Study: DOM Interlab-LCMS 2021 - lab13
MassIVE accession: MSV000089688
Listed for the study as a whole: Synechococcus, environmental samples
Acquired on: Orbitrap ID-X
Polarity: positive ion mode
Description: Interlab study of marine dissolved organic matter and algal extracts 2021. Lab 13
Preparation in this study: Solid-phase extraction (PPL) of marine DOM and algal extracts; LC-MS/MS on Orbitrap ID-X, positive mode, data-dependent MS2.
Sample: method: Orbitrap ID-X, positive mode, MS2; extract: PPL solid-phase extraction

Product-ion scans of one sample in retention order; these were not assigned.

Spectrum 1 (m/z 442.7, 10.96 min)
peaks = [(199.3, 36), (270.5, 41), (301.4, 40), (315.5, 65), (333.5, 53), (343.5, 35), (347.5, 47), (361.5, 61), (375.6, 57), (393.6, 93), (401.6, 45), (425.6, 36), (442.7, 40), (442.8, 100)]

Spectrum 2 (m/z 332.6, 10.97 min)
peaks = [(81.2, 15), (95.2, 18), (109.2, 13), (121.2, 15), (135.3, 12), (201.4, 17), (209.4, 15), (219.4, 18), (237.4, 27), (251.4, 30), (265.4, 18), (283.5, 26), (284.6, 30), (332.6, 100)]

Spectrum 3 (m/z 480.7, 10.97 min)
peaks = [(271.5, 100), (355.5, 21), (373.5, 20), (383.6, 21), (387.6, 30), (415.6, 24), (415.6, 44), (433.6, 34), (433.7, 56), (441.7, 19), (447.6, 22), (447.7, 52), (465.7, 23), (465.7, 39)]

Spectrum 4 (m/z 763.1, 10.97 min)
peaks = [(173.5, 37), (175.3, 10), (437.7, 11), (447.7, 17), (455.7, 44), (465.7, 31), (466.7, 18), (473.7, 40), (483.7, 93), (484.7, 37), (501.7, 100), (502.7, 39), (747.1, 12), (763.1, 22)]

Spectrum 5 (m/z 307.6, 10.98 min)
peaks = [(69.1, 7), (71.2, 52), (89.1, 100), (130.2, 6), (133.2, 35), (151.2, 6), (167.2, 5), (173.5, 7), (177.3, 7), (195.3, 27), (275.4, 5), (289.5, 5), (307.5, 12), (307.6, 13)]

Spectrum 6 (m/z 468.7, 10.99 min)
peaks = [(86.2, 4), (173.5, 5), (184.3, 100), (341.5, 5), (359.5, 5), (373.6, 5), (387.6, 4), (401.6, 7), (419.6, 10), (433.7, 7), (451.7, 5), (468.8, 11)]

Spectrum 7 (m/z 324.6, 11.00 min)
peaks = [(71.2, 38), (89.1, 100), (95.2, 12), (109.2, 16), (133.2, 35), (172.3, 20), (195.3, 37), (247.4, 10), (261.4, 24), (265.4, 15), (275.4, 15), (293.5, 30), (307.5, 11), (307.6, 70)]

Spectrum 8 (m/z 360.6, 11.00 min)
peaks = [(95.1, 7), (219.4, 14), (233.4, 10), (237.4, 8), (251.4, 44), (252.4, 7), (261.4, 100), (262.4, 17), (279.4, 16), (293.5, 78), (294.5, 13), (311.5, 10), (325.5, 12), (329.5, 5)]

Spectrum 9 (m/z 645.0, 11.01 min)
peaks = [(81.2, 6), (85.1, 8), (91.1, 6), (95.2, 9), (97.1, 5), (109.2, 6), (127.2, 6), (145.2, 7), (163.2, 6), (211.4, 26), (285.5, 100), (286.5, 20), (303.6, 64), (304.6, 12)]

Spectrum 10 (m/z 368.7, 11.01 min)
peaks = [(71.2, 15), (89.1, 33), (133.2, 19), (163.2, 8), (173.5, 9), (270.5, 12), (288.6, 100), (289.6, 19), (291.4, 9), (319.5, 15), (351.5, 8), (351.6, 8), (351.6, 21), (368.6, 68)]

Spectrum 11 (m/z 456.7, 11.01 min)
peaks = [(89.1, 56), (95.2, 46), (109.2, 44), (133.2, 42), (329.5, 38), (357.5, 45), (361.6, 38), (375.6, 48), (389.6, 69), (407.6, 100), (421.6, 55), (439.8, 46), (456.8, 46), (456.9, 77)]

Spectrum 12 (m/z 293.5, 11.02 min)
peaks = [(81.2, 13), (95.1, 10), (95.2, 10), (121.2, 10), (135.2, 12), (147.2, 9), (173.3, 9), (197.3, 8), (215.4, 28), (219.4, 22), (233.4, 24), (251.4, 9), (261.4, 100), (293.5, 35)]

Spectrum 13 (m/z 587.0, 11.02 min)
peaks = [(87.1, 6), (117.2, 4), (145.2, 100), (146.2, 7), (173.5, 12), (203.3, 6), (570.0, 5), (587.0, 16)]

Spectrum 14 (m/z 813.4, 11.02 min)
peaks = [(95.2, 5), (146.9, 5), (173.5, 6), (239.5, 9), (257.5, 7), (313.6, 100), (314.6, 30), (383.3, 4), (465.7, 7), (539.8, 13), (540.8, 6), (552.0, 35), (553.1, 23), (807.0, 5)]

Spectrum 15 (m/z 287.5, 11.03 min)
peaks = [(81.2, 12), (83.1, 8), (95.2, 9), (107.2, 8), (111.2, 34), (145.2, 8), (149.3, 12), (159.3, 10), (167.3, 43), (177.3, 12), (195.3, 26), (205.3, 20), (223.4, 25), (241.4, 100)]

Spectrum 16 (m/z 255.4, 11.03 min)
peaks = [(81.2, 25), (83.1, 33), (93.2, 18), (95.2, 23), (107.2, 22), (111.2, 83), (149.3, 26), (159.3, 20), (167.3, 100), (177.3, 26), (195.3, 49), (205.3, 28), (223.4, 56), (241.4, 53)]

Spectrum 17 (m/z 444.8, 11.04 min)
peaks = [(88.2, 3), (102.2, 4), (169.3, 6), (201.3, 35), (202.3, 3), (270.5, 69), (271.6, 9), (288.6, 4), (395.6, 3), (427.6, 3), (444.6, 3), (444.8, 100)]

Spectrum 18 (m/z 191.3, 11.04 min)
peaks = [(79.1, 13), (91.1, 13), (93.2, 15), (105.2, 12), (107.2, 21), (121.2, 12), (131.2, 39), (145.2, 13), (147.3, 15), (173.3, 78), (173.5, 15), (191.3, 16), (191.3, 100), (191.4, 14)]

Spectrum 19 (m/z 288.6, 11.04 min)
peaks = [(81.2, 10), (88.2, 10), (95.2, 9), (106.2, 16), (111.2, 14), (168.3, 18), (175.3, 12), (193.3, 16), (196.3, 10), (221.4, 20), (224.4, 22), (241.4, 10), (242.4, 36), (288.6, 100)]

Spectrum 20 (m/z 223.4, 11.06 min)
peaks = [(67.1, 32), (81.2, 54), (83.1, 33), (93.2, 29), (95.2, 52), (107.2, 36), (111.2, 56), (114.1, 100), (131.2, 30), (142.1, 56), (149.3, 30), (173.3, 44), (191.3, 28), (223.4, 27)]

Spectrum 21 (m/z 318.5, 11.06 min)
peaks = [(81.2, 17), (95.2, 20), (107.2, 9), (125.2, 10), (149.3, 12), (173.3, 90), (191.3, 100), (193.4, 10), (219.4, 10), (223.4, 94), (237.4, 13), (251.4, 10), (269.4, 18), (301.5, 10)]

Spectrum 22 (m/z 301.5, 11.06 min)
peaks = [(67.1, 14), (81.2, 29), (95.2, 31), (107.2, 15), (109.2, 13), (125.2, 14), (131.2, 14), (139.2, 12), (147.3, 11), (149.3, 16), (173.3, 100), (191.3, 89), (219.4, 11), (223.4, 50)]

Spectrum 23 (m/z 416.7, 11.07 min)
peaks = [(133.2, 22), (167.2, 37), (173.5, 20), (275.4, 22), (289.5, 20), (317.5, 98), (335.5, 19), (349.5, 100), (350.6, 18), (367.6, 23), (381.6, 32), (399.6, 24), (416.6, 22), (416.7, 21)]

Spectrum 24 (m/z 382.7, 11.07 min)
peaks = [(115.2, 51), (117.2, 33), (129.2, 27), (149.2, 100), (173.3, 96), (173.5, 37), (199.3, 67), (273.4, 25), (287.4, 24), (305.5, 24), (333.5, 46), (347.5, 20), (365.6, 39), (365.7, 58)]

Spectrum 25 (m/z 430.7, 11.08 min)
peaks = [(109.2, 16), (123.2, 17), (173.5, 33), (288.6, 21), (289.4, 20), (303.5, 25), (331.5, 18), (331.5, 100), (349.5, 20), (363.6, 58), (381.6, 31), (413.6, 19), (430.7, 28), (430.7, 17)]

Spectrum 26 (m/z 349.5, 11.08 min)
peaks = [(81.2, 20), (85.2, 16), (95.2, 20), (107.2, 20), (109.2, 19), (133.2, 20), (173.5, 25), (217.4, 21), (271.4, 21), (301.4, 16), (317.5, 34), (332.6, 17), (349.5, 100), (349.6, 35)]

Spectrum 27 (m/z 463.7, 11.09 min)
peaks = [(173.3, 79), (373.6, 14), (397.6, 13), (415.6, 22), (415.6, 23), (429.7, 27), (445.7, 15), (446.7, 15), (447.6, 19), (447.7, 36), (463.7, 30), (463.7, 100), (463.7, 55), (463.8, 26)]

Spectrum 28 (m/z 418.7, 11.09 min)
peaks = [(101.2, 6), (111.2, 17), (129.2, 14), (147.2, 4), (183.3, 8), (201.3, 53), (255.4, 5), (273.4, 7), (401.6, 100), (402.6, 18)]

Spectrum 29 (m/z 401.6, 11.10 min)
peaks = [(83.1, 9), (101.2, 16), (111.2, 45), (129.2, 31), (147.2, 8), (173.5, 9), (183.3, 12), (201.3, 100), (255.4, 8), (273.4, 11), (317.5, 10), (401.6, 7), (401.6, 26), (401.6, 69)]

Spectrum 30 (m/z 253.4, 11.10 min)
peaks = [(57.1, 23), (67.1, 18), (81.2, 27), (93.2, 19), (95.2, 35), (119.2, 18), (133.2, 18), (175.3, 23), (177.3, 20), (189.4, 18), (193.4, 28), (221.4, 59), (225.4, 52), (253.4, 100)]

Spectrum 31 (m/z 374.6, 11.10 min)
peaks = [(165.2, 100), (166.2, 6), (173.5, 5), (247.4, 16), (265.4, 27), (275.4, 40), (276.4, 7), (279.5, 11), (289.5, 6), (293.5, 87), (294.5, 16), (307.5, 22), (325.5, 11), (333.5, 28)]

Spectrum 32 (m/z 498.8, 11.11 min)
peaks = [(89.1, 35), (133.2, 32), (173.5, 86), (270.5, 68), (283.5, 70), (371.6, 33), (431.6, 41), (449.7, 74), (462.8, 31), (463.7, 34), (481.7, 32), (498.7, 41), (498.8, 54), (498.9, 100)]

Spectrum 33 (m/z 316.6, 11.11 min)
peaks = [(81.2, 14), (95.2, 14), (107.2, 9), (109.2, 30), (121.2, 27), (123.2, 13), (125.2, 24), (147.3, 8), (203.4, 100), (221.4, 16), (249.4, 10), (267.5, 16), (299.5, 8), (316.6, 11)]

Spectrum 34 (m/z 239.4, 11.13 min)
peaks = [(67.1, 7), (81.2, 9), (95.2, 21), (97.2, 10), (109.2, 11), (119.2, 7), (123.2, 18), (137.2, 8), (165.3, 25), (175.3, 9), (193.4, 9), (207.3, 9), (221.4, 100), (239.4, 34)]

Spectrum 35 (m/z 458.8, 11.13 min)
peaks = [(72.2, 13), (81.2, 6), (88.2, 7), (95.2, 8), (109.2, 8), (215.3, 29), (270.5, 35), (409.6, 8), (417.6, 8), (427.6, 6), (441.7, 10), (458.7, 13), (458.7, 10), (458.8, 100)]

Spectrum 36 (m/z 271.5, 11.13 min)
peaks = [(95.2, 9), (109.2, 5), (119.2, 8), (123.2, 11), (133.2, 6), (137.2, 7), (175.3, 24), (185.3, 13), (193.4, 17), (203.3, 15), (221.4, 100), (239.4, 41), (257.4, 19), (271.4, 13)]

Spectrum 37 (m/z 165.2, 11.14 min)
peaks = [(67.1, 2), (77.1, 3), (79.1, 4), (81.2, 2), (95.1, 4), (105.1, 2), (107.1, 14), (109.2, 2), (122.2, 25), (123.2, 2), (135.2, 2), (150.2, 19), (165.2, 100), (165.3, 7)]

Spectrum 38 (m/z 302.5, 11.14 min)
peaks = [(57.1, 6), (81.2, 5), (95.2, 9), (107.2, 5), (133.2, 4), (174.3, 5), (189.4, 8), (225.4, 42), (229.3, 6), (253.4, 100), (254.4, 5), (271.4, 36)]

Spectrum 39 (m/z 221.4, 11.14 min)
peaks = [(67.1, 31), (81.2, 29), (93.2, 32), (95.2, 60), (105.2, 26), (119.2, 47), (123.2, 74), (133.2, 26), (137.2, 38), (175.3, 64), (185.3, 59), (193.4, 27), (203.3, 51), (221.4, 100)]

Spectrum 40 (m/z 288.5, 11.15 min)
peaks = [(106.2, 10), (123.2, 6), (137.2, 5), (173.5, 6), (175.3, 19), (185.3, 11), (193.4, 18), (203.3, 12), (221.4, 100), (239.4, 49), (253.4, 8), (257.4, 39), (271.5, 13), (288.6, 36)]

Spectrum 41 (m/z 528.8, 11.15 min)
peaks = [(93.2, 42), (121.2, 39), (131.2, 60), (133.2, 50), (135.3, 36), (145.2, 51), (161.3, 40), (173.3, 47), (215.4, 100), (229.4, 63), (239.4, 74), (257.4, 100), (528.8, 43), (528.9, 37)]

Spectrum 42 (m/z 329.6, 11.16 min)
peaks = [(81.2, 61), (95.2, 60), (109.2, 56), (133.2, 30), (153.2, 49), (173.5, 31), (215.4, 53), (221.4, 27), (233.4, 42), (251.4, 28), (261.4, 45), (265.5, 47), (279.5, 100), (329.5, 27)]

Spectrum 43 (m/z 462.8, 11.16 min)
peaks = [(95.2, 13), (109.2, 10), (134.2, 30), (173.3, 38), (173.5, 15), (245.5, 11), (327.6, 14), (413.6, 10), (430.7, 100), (431.7, 27), (445.7, 14), (445.7, 11), (462.7, 10), (462.8, 12)]

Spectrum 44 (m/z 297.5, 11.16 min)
peaks = [(81.2, 14), (93.2, 12), (95.2, 16), (107.2, 13), (109.2, 15), (121.2, 14), (195.4, 15), (209.4, 12), (219.4, 12), (237.4, 100), (265.4, 33), (279.5, 40), (283.5, 20), (297.5, 16)]

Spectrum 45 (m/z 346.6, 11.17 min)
peaks = [(81.2, 41), (95.2, 43), (109.2, 40), (135.3, 22), (153.2, 37), (173.5, 24), (215.4, 39), (233.4, 41), (251.4, 35), (261.4, 42), (265.5, 68), (279.5, 100), (280.5, 18), (311.5, 56)]

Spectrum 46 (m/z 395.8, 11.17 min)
peaks = [(81.2, 8), (121.2, 8), (173.5, 16), (197.4, 43), (287.4, 9), (301.5, 12), (329.5, 9), (347.5, 20), (361.6, 17), (377.7, 38), (379.6, 19), (395.6, 12), (395.6, 18), (395.8, 100)]

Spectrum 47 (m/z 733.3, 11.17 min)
peaks = [(115.2, 18), (117.2, 100), (146.9, 7), (173.5, 6), (175.3, 62), (176.3, 7), (233.4, 31), (234.4, 12), (291.5, 12), (349.6, 11), (711.6, 6), (716.2, 14), (717.2, 15), (733.3, 30)]

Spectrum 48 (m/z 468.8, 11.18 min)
peaks = [(86.2, 9), (104.2, 66), (184.3, 100), (185.3, 4), (450.7, 10), (468.8, 55)]

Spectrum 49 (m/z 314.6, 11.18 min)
peaks = [(58.1, 18), (71.2, 2), (81.2, 2), (95.2, 3), (107.2, 2), (109.2, 3), (118.2, 23), (149.2, 3), (173.5, 4), (195.4, 2), (255.4, 3), (265.4, 5), (283.5, 7), (314.6, 100)]

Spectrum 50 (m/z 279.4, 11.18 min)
peaks = [(57.1, 2), (81.2, 2), (95.2, 3), (149.2, 3), (159.3, 2), (201.2, 11), (201.3, 2), (219.3, 35), (219.4, 3), (229.3, 2), (247.4, 3), (279.4, 100), (279.4, 3), (279.5, 5)]

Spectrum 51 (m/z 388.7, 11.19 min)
peaks = [(95.2, 38), (107.2, 22), (109.2, 25), (133.2, 24), (173.5, 37), (225.4, 23), (243.4, 22), (261.4, 100), (275.5, 36), (289.5, 24), (307.5, 54), (321.5, 40), (339.6, 51), (357.5, 20)]

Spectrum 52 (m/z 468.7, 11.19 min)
peaks = [(86.2, 11), (104.2, 68), (173.5, 5), (184.3, 100), (185.3, 4), (285.5, 5), (419.6, 7), (433.7, 4), (450.7, 11), (451.7, 4), (468.8, 59)]

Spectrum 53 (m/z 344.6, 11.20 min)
peaks = [(83.2, 8), (95.2, 8), (119.2, 9), (133.2, 8), (135.3, 12), (249.4, 28), (259.4, 21), (267.5, 8), (277.5, 100), (278.5, 12), (288.6, 11), (295.5, 94), (296.5, 12), (344.7, 17)]

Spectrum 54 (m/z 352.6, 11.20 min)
peaks = [(81.2, 23), (83.2, 11), (85.2, 18), (95.2, 21), (109.2, 17), (123.2, 13), (124.1, 68), (252.5, 16), (303.5, 16), (317.5, 12), (334.6, 100), (335.6, 14), (352.6, 45), (352.6, 55)]

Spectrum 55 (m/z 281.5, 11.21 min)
peaks = [(81.2, 9), (95.2, 11), (107.2, 9), (109.2, 10), (119.2, 8), (121.2, 12), (147.3, 11), (173.5, 17), (175.3, 21), (193.3, 9), (221.4, 41), (249.4, 100), (281.5, 10), (281.6, 58)]

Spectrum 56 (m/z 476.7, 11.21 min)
peaks = [(95.2, 4), (109.2, 3), (148.2, 5), (173.5, 8), (367.6, 3), (381.6, 2), (427.6, 4), (441.7, 5), (445.7, 3), (459.7, 7), (459.7, 4), (476.7, 4), (476.7, 3), (476.8, 100)]

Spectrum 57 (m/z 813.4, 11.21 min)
peaks = [(146.8, 8), (146.9, 8), (173.5, 8), (191.3, 7), (313.6, 100), (314.6, 71), (315.6, 12), (416.8, 7), (539.8, 8), (541.8, 9), (552.0, 25), (553.1, 47), (554.1, 13), (789.2, 7)]

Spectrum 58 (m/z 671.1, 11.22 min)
peaks = [(85.1, 15), (121.2, 20), (127.2, 11), (135.3, 16), (145.2, 13), (173.5, 15), (219.4, 49), (237.5, 89), (238.5, 14), (255.5, 16), (311.6, 89), (312.6, 14), (329.6, 100), (330.6, 24)]

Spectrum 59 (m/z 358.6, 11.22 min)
peaks = [(95.1, 23), (95.2, 18), (109.2, 19), (149.2, 34), (245.4, 19), (249.4, 17), (263.5, 43), (273.5, 21), (291.5, 100), (297.6, 22), (309.5, 17), (309.5, 42), (323.5, 20), (341.6, 18)]

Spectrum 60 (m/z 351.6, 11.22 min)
peaks = [(81.2, 7), (95.2, 8), (107.2, 7), (109.2, 11), (119.2, 7), (124.1, 13), (252.5, 6), (259.4, 6), (273.5, 6), (319.5, 13), (333.6, 8), (334.6, 28), (351.5, 12), (351.6, 100)]

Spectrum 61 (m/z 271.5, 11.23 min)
peaks = [(81.2, 8), (95.2, 12), (119.2, 20), (123.2, 9), (133.2, 11), (165.3, 8), (175.3, 46), (185.3, 9), (193.4, 30), (203.3, 20), (221.4, 100), (239.4, 20), (253.4, 24), (257.4, 13)]

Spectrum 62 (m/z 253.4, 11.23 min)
peaks = [(57.1, 32), (81.2, 25), (93.2, 23), (95.1, 23), (95.2, 26), (119.2, 32), (133.2, 26), (135.3, 22), (175.3, 47), (193.4, 28), (221.4, 61), (225.4, 36), (235.4, 50), (253.4, 100)]

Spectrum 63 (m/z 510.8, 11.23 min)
peaks = [(89.1, 100), (109.2, 42), (129.2, 63), (133.2, 100), (187.3, 52), (270.5, 54), (283.5, 92), (327.5, 54), (385.6, 46), (413.6, 43), (463.7, 47), (463.7, 71), (464.7, 41), (477.7, 43)]

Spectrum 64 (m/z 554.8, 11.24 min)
peaks = [(89.1, 22), (95.2, 9), (133.2, 24), (149.2, 9), (155.3, 9), (167.2, 10), (173.5, 18), (173.5, 24), (279.4, 13), (327.5, 22), (371.6, 17), (507.8, 10), (520.9, 100), (521.9, 33)]

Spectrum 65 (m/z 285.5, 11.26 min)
peaks = [(95.2, 6), (109.2, 13), (135.2, 7), (139.2, 10), (149.3, 9), (151.3, 7), (167.3, 6), (193.3, 8), (195.3, 100), (236.4, 7), (237.4, 7), (254.4, 12), (254.5, 7), (269.4, 86)]

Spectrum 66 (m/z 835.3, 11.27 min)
peaks = [(146.8, 16), (146.9, 13), (173.5, 25), (239.5, 19), (298.6, 64), (313.6, 100), (314.6, 18), (331.6, 33), (332.6, 14), (353.6, 12), (591.1, 26), (592.1, 47), (640.6, 14), (835.4, 20)]

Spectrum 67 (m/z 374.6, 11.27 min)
peaks = [(137.2, 7), (173.5, 6), (229.4, 6), (247.4, 11), (265.4, 10), (275.4, 100), (276.4, 19), (290.4, 7), (293.5, 21), (307.5, 44), (308.5, 9), (325.5, 9), (339.6, 8), (374.6, 7)]

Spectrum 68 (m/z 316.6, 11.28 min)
peaks = [(69.1, 29), (81.2, 26), (95.2, 31), (109.2, 49), (111.2, 56), (121.2, 24), (123.2, 21), (203.4, 100), (221.4, 23), (249.4, 25), (267.5, 55), (316.5, 23), (316.6, 39), (316.6, 33)]

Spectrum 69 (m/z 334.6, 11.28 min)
peaks = [(69.1, 51), (83.2, 48), (111.2, 75), (125.2, 21), (129.2, 100), (143.2, 65), (143.2, 30), (157.2, 36), (165.2, 40), (166.2, 30), (175.3, 96), (189.3, 71), (193.3, 22), (334.6, 19)]

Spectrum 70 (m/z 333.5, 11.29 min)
peaks = [(69.1, 6), (83.2, 5), (111.2, 8), (129.2, 12), (143.2, 9), (157.2, 8), (165.2, 100), (166.2, 5), (175.3, 9), (189.3, 6), (193.3, 5), (273.4, 4), (333.5, 10), (333.7, 9)]

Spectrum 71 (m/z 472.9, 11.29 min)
peaks = [(81.2, 3), (88.2, 10), (95.2, 3), (107.2, 5), (123.2, 3), (173.5, 10), (229.4, 39), (230.4, 4), (270.5, 39), (271.6, 5), (431.6, 4), (455.7, 4), (472.7, 6), (472.9, 100)]

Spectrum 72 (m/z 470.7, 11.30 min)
peaks = [(81.2, 15), (89.1, 20), (109.2, 16), (133.2, 19), (173.5, 35), (227.4, 36), (270.5, 42), (343.5, 19), (403.6, 22), (421.6, 24), (435.7, 19), (453.7, 16), (470.7, 31), (470.9, 100)]

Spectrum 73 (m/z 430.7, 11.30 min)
peaks = [(81.2, 15), (107.2, 18), (195.3, 16), (289.5, 33), (303.5, 27), (331.5, 100), (332.5, 16), (349.5, 17), (363.6, 52), (381.6, 23), (395.6, 16), (399.6, 14), (413.6, 17), (430.7, 22)]

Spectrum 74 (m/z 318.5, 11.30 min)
peaks = [(167.3, 31), (173.3, 4), (191.3, 4), (201.3, 6), (209.4, 8), (219.4, 8), (237.4, 21), (241.4, 4), (255.4, 100), (256.4, 8), (269.4, 27)]

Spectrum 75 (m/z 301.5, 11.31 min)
peaks = [(95.2, 13), (97.2, 10), (107.2, 11), (113.2, 11), (125.2, 9), (149.3, 13), (167.3, 63), (201.3, 10), (209.4, 17), (219.4, 13), (237.4, 62), (253.4, 16), (255.4, 100), (301.6, 22)]

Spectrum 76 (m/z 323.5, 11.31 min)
peaks = [(95.2, 6), (107.2, 7), (109.2, 6), (109.2, 10), (121.2, 6), (123.2, 8), (137.2, 6), (245.4, 7), (259.4, 7), (273.5, 7), (291.5, 23), (305.5, 12), (323.5, 100), (323.5, 11)]

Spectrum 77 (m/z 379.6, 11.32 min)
peaks = [(95.2, 9), (119.2, 11), (123.2, 9), (135.2, 8), (232.3, 8), (271.4, 7), (287.4, 8), (301.5, 9), (347.5, 12), (363.5, 8), (363.6, 9), (379.6, 100), (379.6, 33), (379.8, 8)]

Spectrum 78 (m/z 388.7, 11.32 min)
peaks = [(95.2, 11), (121.2, 24), (167.3, 14), (179.3, 11), (201.4, 12), (225.4, 13), (243.4, 22), (261.4, 100), (262.4, 17), (275.5, 32), (289.5, 13), (307.5, 81), (308.5, 13), (339.6, 39)]

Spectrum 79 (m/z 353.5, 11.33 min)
peaks = [(83.1, 22), (173.5, 18), (205.3, 22), (219.4, 52), (233.3, 96), (233.4, 28), (243.4, 19), (261.4, 42), (265.4, 71), (289.4, 33), (313.4, 18), (321.5, 100), (322.5, 18), (353.5, 33)]

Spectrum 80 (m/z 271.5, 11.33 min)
peaks = [(95.2, 23), (119.2, 23), (133.2, 20), (137.2, 15), (161.3, 17), (175.3, 50), (193.4, 59), (203.3, 22), (221.4, 100), (239.4, 19), (253.4, 30), (257.4, 20), (271.4, 16), (271.4, 19)]

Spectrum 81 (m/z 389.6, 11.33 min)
peaks = [(95.2, 23), (121.2, 29), (171.3, 22), (173.5, 22), (244.4, 18), (261.4, 29), (262.4, 100), (276.5, 35), (290.5, 24), (297.4, 23), (308.5, 88), (340.6, 45), (389.6, 65), (389.6, 57)]

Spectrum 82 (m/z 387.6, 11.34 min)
peaks = [(99.1, 21), (121.2, 22), (225.4, 15), (243.4, 21), (261.4, 100), (275.5, 32), (289.5, 19), (307.5, 81), (321.5, 15), (339.6, 47), (387.6, 25), (387.6, 22), (387.7, 14), (387.8, 15)]

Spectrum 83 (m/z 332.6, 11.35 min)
peaks = [(81.2, 11), (91.1, 27), (95.2, 71), (109.2, 24), (113.2, 25), (119.2, 43), (123.2, 12), (129.2, 14), (136.2, 16), (159.3, 12), (165.2, 39), (283.5, 16), (332.6, 18), (332.7, 100)]

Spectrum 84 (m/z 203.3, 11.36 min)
peaks = [(55.1, 5), (79.1, 10), (81.2, 28), (83.1, 23), (119.2, 6), (121.2, 11), (133.2, 5), (135.2, 3), (147.2, 11), (161.3, 20), (170.3, 6), (175.3, 3), (185.3, 5), (203.3, 100)]

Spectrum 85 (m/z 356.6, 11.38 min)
peaks = [(81.2, 22), (95.2, 35), (107.2, 19), (123.2, 19), (137.2, 19), (140.2, 22), (158.3, 100), (173.5, 31), (176.3, 49), (289.5, 19), (307.5, 34), (338.6, 19), (356.6, 45), (356.7, 24)]

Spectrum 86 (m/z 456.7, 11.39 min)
peaks = [(121.2, 26), (163.3, 26), (173.5, 47), (175.3, 27), (270.5, 42), (329.5, 34), (335.5, 68), (375.6, 42), (407.6, 59), (415.6, 36), (421.6, 30), (421.7, 100), (456.7, 30), (456.9, 76)]

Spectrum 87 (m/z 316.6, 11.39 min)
peaks = [(81.2, 9), (95.2, 11), (109.2, 7), (111.2, 8), (121.2, 7), (133.2, 6), (203.4, 20), (239.4, 10), (249.4, 8), (267.5, 100), (268.5, 9), (285.4, 8), (316.6, 35), (316.6, 11)]

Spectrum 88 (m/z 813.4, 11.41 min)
peaks = [(109.2, 4), (173.5, 6), (239.5, 9), (313.6, 100), (314.6, 29), (465.7, 4), (466.7, 4), (539.8, 15), (540.8, 7), (552.1, 39), (553.1, 26)]

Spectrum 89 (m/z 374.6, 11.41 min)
peaks = [(95.2, 29), (119.2, 44), (125.2, 30), (137.2, 68), (147.3, 27), (155.3, 34), (173.5, 36), (201.3, 74), (265.4, 35), (275.4, 48), (283.4, 29), (307.5, 86), (325.5, 34), (343.6, 100)]

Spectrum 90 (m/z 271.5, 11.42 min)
peaks = [(81.2, 11), (93.2, 10), (95.2, 16), (109.2, 12), (119.2, 17), (123.2, 9), (133.2, 10), (137.2, 12), (175.3, 43), (185.3, 12), (193.4, 24), (203.3, 15), (221.4, 29), (257.4, 100)]

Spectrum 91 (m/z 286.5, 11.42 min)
peaks = [(67.1, 6), (69.1, 11), (81.2, 9), (83.2, 8), (95.2, 14), (97.2, 5), (109.2, 12), (121.2, 10), (135.3, 10), (191.4, 14), (208.4, 15), (209.4, 8), (236.4, 13), (254.5, 100)]
